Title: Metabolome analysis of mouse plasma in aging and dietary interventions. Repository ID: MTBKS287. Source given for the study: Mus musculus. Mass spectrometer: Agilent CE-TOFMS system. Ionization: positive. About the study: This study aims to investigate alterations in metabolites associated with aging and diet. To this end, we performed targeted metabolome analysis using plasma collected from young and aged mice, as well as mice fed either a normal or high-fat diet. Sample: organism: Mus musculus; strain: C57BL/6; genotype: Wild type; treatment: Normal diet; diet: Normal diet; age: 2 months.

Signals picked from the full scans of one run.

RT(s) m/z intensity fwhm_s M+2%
2905 66.024 8.9e3 12 -
2905 66.756 4.1e3 6 -
2905 66.474 5.8e3 6 -
2905 66.790 4.0e3 6 -
2906 65.902 1.0e4 3 -
2910 67.190 3.5e3 3 -
2912 66.992 3.1e3 5 -
2912 67.257 2.7e3 7 -
2913 425.220 6.4e3 4 -
2915 64.984 2.6e3 8 -
2916 297.245 2.6e3 7 -
2917 162.991 4.5e3 22 -
2917 457.353 3.1e3 95 -
2917 153.031 6.8e3 9 -
2918 68.998 5.4e3 19 -
2918 68.024 3.9e3 3 -
2919 182.033 3.5e3 53 -
2920 425.220 6.4e3 3 -
2920 297.239 2.7e3 5 -
2921 66.714 4.2e3 7 -
2923 69.000 5.4e3 4 -
2925 116.996 5.3e3 7 -
2925 135.027 3.4e3 7 -
2925 68.068 2.7e3 3 -
2925 162.996 4.5e3 11 -
2926 153.035 6.6e3 5 -
2927 425.220 6.7e3 6 -
2927 129.029 5.0e3 6 -
2928 66.024 8.8e3 4 -
2928 66.950 3.2e3 5 -
2929 68.072 2.6e3 9 -
2931 67.247 2.9e3 7 -
2935 83.149 2.8e3 27 -
2935 107.072 3.9e3 22 -
2935 87.080 2.6e3 37 -
2936 66.827 3.8e3 5 -
2938 135.023 3.7e3 4 -
2939 153.031 7.3e3 13 -
2939 66.780 3.9e3 7 -
2939 84.962 2.8e3 33 -
